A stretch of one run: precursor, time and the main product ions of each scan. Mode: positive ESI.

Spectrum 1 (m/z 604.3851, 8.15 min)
200.9534 <1>
309.2812 <2>
604.3840 <100>

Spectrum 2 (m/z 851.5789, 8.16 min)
851.5790 <100>

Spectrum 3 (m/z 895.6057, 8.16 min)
158.9635 <1>
200.9546 <1>
226.9521 <2>
283.2645 <1>
352.9149 <1>
420.8836 <1>
556.8804 <1>
582.3659 <1>
808.1679 <1>
852.2033 <1>
852.5267 <1>
852.8782 <1>
853.2075 <1>
892.5681 <1>
894.0835 <1>
895.6060 <100>

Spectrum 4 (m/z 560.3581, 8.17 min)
309.2811 <3>
310.2845 <1>
560.3580 <100>

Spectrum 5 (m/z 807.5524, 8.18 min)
807.5523 <100>

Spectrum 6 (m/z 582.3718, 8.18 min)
200.9540 <1>
216.9213 <1>
309.2769 <2>
310.2846 <1>
579.3801 <1>
582.3705 <100>

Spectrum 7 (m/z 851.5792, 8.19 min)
80.9464 <1>
89.0599 <1>
158.9636 <1>
174.9529 <1>
200.9536 <1>
226.9519 <1>
378.9209 <1>
446.9049 <1>
538.3526 <1>
538.8431 <1>
560.3577 <1>
717.2487 <1>
808.1908 <1>
808.5059 <2>
808.8401 <1>
848.5429 <1>
849.5472 <1>
851.5793 <100>

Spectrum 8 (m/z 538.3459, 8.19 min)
309.2816 <3>
310.2831 <1>
538.3444 <100>

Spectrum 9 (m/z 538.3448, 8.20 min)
200.9516 <1>
309.2805 <2>
310.2834 <1>
538.3441 <100>

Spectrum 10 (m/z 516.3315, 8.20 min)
309.2809 <3>
310.2839 <1>
516.3307 <100>

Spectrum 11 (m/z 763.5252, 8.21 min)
763.5251 <100>

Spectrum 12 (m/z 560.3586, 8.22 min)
90.9777 <5>
158.9673 <5>
216.9226 <7>
218.9230 <6>
226.9525 <4>
309.2829 <6>
311.2961 <4>
494.3185 <31>
494.8169 <15>
495.3220 <6>
560.3602 <100>

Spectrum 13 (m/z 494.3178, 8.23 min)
309.2811 <3>
310.2848 <1>
494.3170 <100>

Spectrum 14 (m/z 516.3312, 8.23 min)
309.2817 <4>
310.2853 <1>
516.3305 <100>

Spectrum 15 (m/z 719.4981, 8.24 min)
719.4974 <100>

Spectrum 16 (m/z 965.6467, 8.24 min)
309.2813 <1>
310.2861 <1>
965.6465 <100>

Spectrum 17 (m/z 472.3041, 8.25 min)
89.0588 <1>
200.9517 <4>
287.1540 <1>
309.2811 <5>
310.2837 <3>
472.3040 <100>

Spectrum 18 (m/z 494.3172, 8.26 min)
90.9769 <5>
158.9654 <3>
226.9547 <6>
494.3163 <100>

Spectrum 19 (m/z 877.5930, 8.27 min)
877.5934 <100>

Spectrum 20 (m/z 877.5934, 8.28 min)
877.5931 <100>

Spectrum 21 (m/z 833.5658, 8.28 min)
833.5665 <100>

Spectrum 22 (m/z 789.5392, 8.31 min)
789.5392 <100>

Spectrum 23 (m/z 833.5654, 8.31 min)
831.5214 <1>
832.0267 <1>
833.5662 <100>

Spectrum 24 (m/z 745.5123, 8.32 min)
745.5124 <100>

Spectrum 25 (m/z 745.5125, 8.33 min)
745.5122 <100>

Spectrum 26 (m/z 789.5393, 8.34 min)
174.9541 <1>
200.9550 <1>
226.9532 <1>
307.2627 <1>
310.9240 <1>
401.3016 <2>
527.2533 <1>
769.1571 <1>
769.4935 <1>
769.8142 <1>
787.4960 <3>
787.9980 <2>
789.5383 <100>

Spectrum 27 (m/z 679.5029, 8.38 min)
89.0592 <10>
128.9507 <6>
158.9628 <8>
200.9516 <70>
216.9361 <5>
226.9520 <18>
309.2802 <100>
310.2825 <29>
336.9307 <16>
613.4345 <26>
676.4268 <8>
676.4709 <6>
677.4272 <19>
677.9302 <17>

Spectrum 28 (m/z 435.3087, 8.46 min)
435.3082 <100>

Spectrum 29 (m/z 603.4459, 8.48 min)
128.9523 <6>
200.9511 <19>
216.9227 <6>
601.4280 <13>
603.4449 <100>

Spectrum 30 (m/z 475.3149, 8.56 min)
64.9771 <4>
73.0643 <5>
120.9646 <21>
153.0881 <13>
171.0982 <45>
200.9504 <18>
233.0890 <7>
251.0635 <100>
252.0656 <7>
363.1873 <26>
364.1961 <8>
472.3655 <9>
473.3715 <5>
475.3147 <16>

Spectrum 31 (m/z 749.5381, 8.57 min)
158.9618 <5>
200.9490 <10>
216.9216 <19>
218.9156 <4>
226.9453 <11>
336.9299 <4>
410.8535 <4>
420.8932 <3>
437.1948 <10>
649.4094 <8>
724.4616 <3>
746.4713 <6>
746.5167 <6>
747.5229 <6>
749.5382 <100>

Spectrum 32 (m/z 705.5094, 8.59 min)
158.9635 <3>
174.9516 <2>
200.9496 <3>
226.9469 <17>
310.9089 <2>
362.9232 <2>
605.3972 <2>
702.4422 <2>
702.4799 <3>
703.4415 <2>
703.4891 <2>
705.5107 <100>

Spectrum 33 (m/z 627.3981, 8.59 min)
90.9747 <2>
216.9235 <2>
226.9482 <3>
311.2915 <2>
312.2968 <1>
352.8923 <1>
624.0292 <6>
625.0336 <2>
625.0702 <1>
625.3757 <1>
627.3983 <100>

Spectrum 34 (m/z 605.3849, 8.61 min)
89.0617 <1>
158.9610 <1>
200.9495 <5>
216.9181 <1>
311.2939 <2>
312.2906 <1>
336.9223 <1>
605.3860 <100>

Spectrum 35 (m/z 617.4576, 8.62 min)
216.9189 <1>
226.9480 <1>
287.9454 <1>
331.9501 <1>
353.9551 <1>
393.9676 <2>
455.9853 <2>
475.9924 <2>
477.9859 <3>
540.0010 <6>
558.0129 <2>
583.3726 <13>
583.8707 <10>
584.3759 <3>
614.3759 <1>
614.8763 <1>
615.3781 <1>
617.4573 <100>

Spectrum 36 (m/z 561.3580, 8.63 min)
90.9735 <1>
158.9619 <1>
200.9508 <1>
311.2924 <3>
559.4053 <1>
561.3588 <100>

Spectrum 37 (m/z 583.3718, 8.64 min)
311.2924 <1>
580.3567 <1>
583.3712 <100>

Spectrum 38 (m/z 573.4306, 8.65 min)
128.9536 <1>
311.2965 <2>
539.3463 <12>
539.8485 <9>
540.3565 <2>
540.8464 <1>
570.3448 <1>
573.4307 <100>

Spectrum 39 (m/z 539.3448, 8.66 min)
200.9496 <2>
226.9494 <1>
311.2909 <3>
312.2930 <1>
539.3447 <100>

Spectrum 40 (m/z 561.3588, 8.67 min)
158.9600 <11>
218.9138 <5>
226.9479 <6>
559.1276 <4>
559.3383 <4>
559.5182 <7>
561.3582 <100>

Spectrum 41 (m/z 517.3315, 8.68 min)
128.9530 <1>
184.8880 <1>
311.2955 <2>
312.2943 <1>
517.3314 <100>

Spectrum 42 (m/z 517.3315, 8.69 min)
90.9739 <1>
128.9509 <1>
311.2892 <2>
312.2995 <1>
515.3189 <1>
515.3847 <1>
517.3309 <100>

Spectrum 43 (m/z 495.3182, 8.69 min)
90.9738 <1>
158.9613 <2>
184.8876 <1>
226.9521 <1>
311.2911 <4>
312.2904 <1>
495.3177 <100>

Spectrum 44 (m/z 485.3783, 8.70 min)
184.8874 <2>
216.9194 <2>
228.2293 <3>
311.2926 <12>
312.2987 <4>
483.2870 <2>
485.3781 <100>

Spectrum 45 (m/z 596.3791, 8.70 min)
200.9500 <4>
307.2576 <1>
326.8966 <1>
337.3065 <2>
596.3777 <100>

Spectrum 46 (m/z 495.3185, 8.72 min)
90.9751 <6>
158.9626 <8>
184.8872 <7>
226.9479 <5>
311.2934 <2>
495.3179 <100>

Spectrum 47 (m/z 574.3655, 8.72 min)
128.9516 <2>
133.0824 <1>
140.0676 <1>
184.8862 <1>
200.9497 <1>
337.3097 <1>
571.3331 <1>
574.3635 <100>

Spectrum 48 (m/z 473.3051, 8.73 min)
200.9492 <16>
471.3241 <9>
471.3604 <9>
473.3048 <100>

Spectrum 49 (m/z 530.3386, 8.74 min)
64.9744 <1>
95.0845 <1>
200.9497 <1>
326.8952 <1>
337.3069 <2>
338.3069 <1>
530.3382 <100>

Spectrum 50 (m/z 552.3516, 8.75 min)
90.9762 <1>
216.9194 <2>
242.8442 <1>
337.3068 <1>
549.3625 <1>
550.6253 <3>
552.3502 <100>

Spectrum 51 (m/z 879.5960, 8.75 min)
200.9521 <1>
226.9488 <1>
877.5732 <1>
879.5962 <100>

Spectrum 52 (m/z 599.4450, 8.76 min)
158.9612 <3>
190.9184 <4>
200.9494 <18>
216.9225 <3>
226.9502 <4>
227.1960 <3>
312.3221 <5>
530.3367 <8>
530.8391 <4>
596.3736 <4>
596.8887 <4>
597.3763 <17>
597.7060 <18>
599.4427 <100>

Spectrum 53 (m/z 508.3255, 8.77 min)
184.8872 <1>
242.8438 <1>
505.3361 <1>
508.3253 <100>

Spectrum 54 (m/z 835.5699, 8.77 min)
158.9594 <1>
226.9487 <1>
813.1721 <1>
833.5514 <4>
835.5695 <100>

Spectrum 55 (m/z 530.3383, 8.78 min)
158.9609 <8>
200.9488 <16>
226.9511 <9>
530.3372 <100>

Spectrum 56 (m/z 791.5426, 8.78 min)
789.5266 <3>
791.5430 <100>

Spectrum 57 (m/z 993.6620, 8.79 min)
90.9701 <1>
158.9620 <2>
226.9474 <4>
320.8586 <1>
338.3158 <1>
514.8798 <1>
524.8218 <1>
791.5461 <1>
993.6626 <100>

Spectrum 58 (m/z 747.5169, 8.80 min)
200.9486 <1>
747.5169 <100>

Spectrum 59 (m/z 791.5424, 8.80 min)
158.9602 <1>
226.9509 <1>
307.2587 <1>
768.8000 <1>
789.5278 <24>
791.5430 <100>

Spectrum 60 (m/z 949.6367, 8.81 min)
90.9746 <1>
158.9629 <1>
200.9480 <1>
226.9507 <2>
336.9275 <1>
747.5167 <1>
949.6343 <100>

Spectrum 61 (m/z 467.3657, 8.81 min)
140.0671 <2>
465.2306 <2>
467.3666 <100>

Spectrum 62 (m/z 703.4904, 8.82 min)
226.9481 <1>
703.4901 <100>

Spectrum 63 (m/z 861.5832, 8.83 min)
226.9484 <1>
861.5831 <100>

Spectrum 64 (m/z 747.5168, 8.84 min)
200.9496 <8>
226.9477 <3>
336.9247 <5>
724.7730 <3>
725.1077 <2>
725.4503 <2>
745.4990 <100>
747.5138 <49>

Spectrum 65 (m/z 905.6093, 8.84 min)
158.9597 <5>
200.9493 <7>
226.9468 <14>
362.9215 <5>
379.3145 <4>
430.9056 <3>
572.8572 <2>
837.5090 <2>
838.1692 <3>
840.4875 <2>
881.5338 <3>
882.2061 <2>
882.5500 <2>
903.5659 <2>
905.6091 <100>

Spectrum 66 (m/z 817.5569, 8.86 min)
793.4850 <1>
793.8231 <1>
817.5571 <100>

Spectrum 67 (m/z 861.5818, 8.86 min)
158.9613 <3>
226.9501 <5>
308.2658 <1>
456.8276 <2>
793.8275 <1>
796.5239 <2>
797.0145 <2>
837.5110 <2>
837.8400 <4>
838.1772 <4>
842.8464 <2>
857.5255 <1>
858.5480 <1>
859.5487 <2>
861.5828 <100>

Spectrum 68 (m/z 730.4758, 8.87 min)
158.9635 <2>
226.9471 <3>
307.2630 <2>
320.8606 <2>
659.4670 <2>
660.4617 <2>
710.1092 <3>
710.4471 <2>
710.7728 <1>
711.1118 <1>
727.4503 <1>
727.4913 <2>
728.4329 <2>
728.6880 <2>
728.9465 <1>
730.4745 <100>

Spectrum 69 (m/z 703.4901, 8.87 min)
158.9614 <7>
226.9468 <20>
307.2606 <5>
329.2366 <3>
337.3063 <2>
362.9286 <3>
430.9237 <2>
680.7460 <5>
681.0942 <3>
681.7567 <2>
699.4851 <2>
700.4581 <3>
701.1107 <4>
701.4747 <100>
703.4877 <26>

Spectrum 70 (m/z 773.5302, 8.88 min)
226.9480 <1>
708.4580 <1>
773.5309 <100>

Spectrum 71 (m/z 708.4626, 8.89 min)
133.0834 <1>
200.9463 <1>
226.9457 <1>
307.2561 <2>
329.2339 <1>
337.3066 <9>
338.3143 <3>
339.3092 <1>
368.8855 <1>
439.2080 <1>
651.9337 <1>
685.4156 <1>
705.4653 <1>
706.4229 <1>
706.9360 <3>
708.4625 <100>

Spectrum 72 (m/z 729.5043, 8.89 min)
728.4970 <1>
729.5045 <100>

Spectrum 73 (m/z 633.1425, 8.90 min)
90.9764 <3>
158.9583 <9>
184.8837 <3>
216.9196 <3>
226.9478 <21>
252.8731 <3>
294.8582 <4>
357.0604 <4>
429.3244 <9>
430.3329 <3>
430.8311 <2>
612.3762 <3>
630.3934 <3>
631.4684 <10>
633.1439 <100>

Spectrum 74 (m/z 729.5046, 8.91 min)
226.9482 <1>
307.2574 <1>
664.4370 <1>
710.0995 <1>
710.4402 <1>
727.4763 <1>
729.5042 <100>

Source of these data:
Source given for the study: Marine Sediment
Acquired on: impact
Extract: 50% methanol
Material: marine reef sediment
Method: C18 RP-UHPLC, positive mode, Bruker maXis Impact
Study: SEED Sediment Samples Dec 2018
